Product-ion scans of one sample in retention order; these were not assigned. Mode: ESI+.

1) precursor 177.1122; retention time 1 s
- S (> 40 %): 61.029 89.060 149.024
- M (10–40 %): 167.056
- W (≤ 10 %): 107.053

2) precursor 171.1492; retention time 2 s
- S (> 40 %): 72.045 89.072 171.149
- M (10–40 %): 55.055 83.086
- W (≤ 10 %): 69.071

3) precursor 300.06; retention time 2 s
- S (> 40 %): 91.058 269.997 286.029 300.062
- M (10–40 %): 73.048 74.047 93.055 268.997 284.052
- W (≤ 10 %): 267.999

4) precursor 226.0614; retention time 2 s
- S (> 40 %): 226.063
- M (10–40 %): 66.063 66.067 212.011
- W (≤ 10 %): 50.909 72.045 73.047 160.046 210.013 210.030

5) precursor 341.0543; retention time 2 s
- S (> 40 %): 73.048 91.058 341.054
- M (10–40 %): 268.978 285.010

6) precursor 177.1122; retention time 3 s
- S (> 40 %): 61.029 89.060 149.024
- M (10–40 %): 167.056
- W (≤ 10 %): 107.053 121.029 169.035

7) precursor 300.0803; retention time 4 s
- S (> 40 %): 91.058 269.997 286.029
- M (10–40 %): 73.048 268.997 284.051
- W (≤ 10 %): 74.047 92.057 93.055 228.042

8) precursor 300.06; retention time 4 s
- S (> 40 %): 66.066 91.058 269.998 284.049 286.028 300.061
- M (10–40 %): 66.070 73.048 92.057 226.044

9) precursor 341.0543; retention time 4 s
- S (> 40 %): 91.058 341.055
- M (10–40 %): 73.048 268.980 285.010
- W (≤ 10 %): 214.988 299.062 303.018

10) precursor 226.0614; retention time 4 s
- S (> 40 %): 226.063
- M (10–40 %): 212.011
- W (≤ 10 %): 91.058 125.966 127.828 149.945 176.162 183.012 210.011 216.105

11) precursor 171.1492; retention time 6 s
- S (> 40 %): 72.045 89.072 171.149
- M (10–40 %): 55.055 83.086
- W (≤ 10 %): 69.071

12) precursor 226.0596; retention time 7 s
- S (> 40 %): 226.063
- M (10–40 %): 212.010
- W (≤ 10 %): 65.949 120.056 158.821 168.926 205.990 210.031

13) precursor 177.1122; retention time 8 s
- S (> 40 %): 61.029 89.060 149.024
- M (10–40 %): 65.953 167.056
- W (≤ 10 %): 65.957 169.035

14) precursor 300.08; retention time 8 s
- S (> 40 %): 91.058 269.997 286.029
- M (10–40 %): 66.939 73.048 92.058 227.041 284.050
- W (≤ 10 %): 93.055 228.044

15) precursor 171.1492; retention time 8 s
- S (> 40 %): 72.045 89.072 171.149
- M (10–40 %): 55.055 83.086
- W (≤ 10 %): 68.958 69.071 85.102

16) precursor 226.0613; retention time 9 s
- S (> 40 %): 212.009 226.063
- W (≤ 10 %): 60.090 77.053 92.057 210.031 221.914

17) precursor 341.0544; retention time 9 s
- S (> 40 %): 91.058 341.056
- M (10–40 %): 73.048 268.978 285.010
- W (≤ 10 %): 105.074 324.985

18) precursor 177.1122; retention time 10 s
- S (> 40 %): 61.029 89.060 149.024
- M (10–40 %): 65.956 167.056
- W (≤ 10 %): 169.035

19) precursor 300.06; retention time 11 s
- S (> 40 %): 269.997 284.051 286.028 300.061
- M (10–40 %): 73.048 91.058 228.043 268.996
- W (≤ 10 %): 93.054 259.207

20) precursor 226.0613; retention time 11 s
- S (> 40 %): 226.063
- M (10–40 %): 212.009
- W (≤ 10 %): 55.068 57.087 62.034 73.047 122.111 134.052 210.032 211.010

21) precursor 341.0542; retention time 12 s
- S (> 40 %): 73.048 91.058
- M (10–40 %): 268.979 285.010 341.055
- W (≤ 10 %): 299.063 303.023 324.989

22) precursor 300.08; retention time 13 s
- S (> 40 %): 91.058 269.997 284.052 286.029
- M (10–40 %): 73.048 92.057 93.055 228.042 268.997
- W (≤ 10 %): 227.041

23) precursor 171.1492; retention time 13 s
- S (> 40 %): 72.045 89.072 171.149
- M (10–40 %): 55.055 83.086 119.019
- W (≤ 10 %): 53.940 101.009 112.967 137.030

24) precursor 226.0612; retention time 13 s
- S (> 40 %): 65.963 226.063
- M (10–40 %): 92.057 132.980 202.972 210.013 212.010 220.906
- W (≤ 10 %): 157.973 181.097

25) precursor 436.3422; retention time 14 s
- S (> 40 %): 149.023
- M (10–40 %): 71.086 167.033 391.288
- W (≤ 10 %): 57.071 68.041 279.158 296.763 436.339

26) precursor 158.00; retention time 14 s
- S (> 40 %): 97.008 125.003
- M (10–40 %): 70.066 78.998 106.992 112.087
- W (≤ 10 %): 68.998 112.011 139.018 140.006

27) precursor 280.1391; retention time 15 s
- S (> 40 %): 262.129
- M (10–40 %): 72.082 84.081 118.087 216.123 244.118
- W (≤ 10 %): 130.087 198.112 234.134 280.140

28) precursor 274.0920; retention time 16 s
- S (> 40 %): 84.045 97.029 130.050 238.071
- M (10–40 %): 109.029 142.050 192.066 226.071 256.081 274.092

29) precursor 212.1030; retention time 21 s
- S (> 40 %): 125.071 195.077 212.103
- M (10–40 %): 166.098
- W (≤ 10 %): 70.065 84.080 138.103 153.066 184.108 195.113

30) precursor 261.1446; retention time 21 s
- S (> 40 %): 113.060 131.082
- M (10–40 %): 67.055 70.066 85.066 85.077 86.097 95.050 114.055 261.145

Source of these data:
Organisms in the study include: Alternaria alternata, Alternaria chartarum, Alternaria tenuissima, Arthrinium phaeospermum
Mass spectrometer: Q Exactive Plus
Preparation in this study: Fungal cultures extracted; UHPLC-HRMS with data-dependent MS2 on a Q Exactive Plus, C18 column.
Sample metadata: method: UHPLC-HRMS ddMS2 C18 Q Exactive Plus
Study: environmental fungi dataset 01
MassIVE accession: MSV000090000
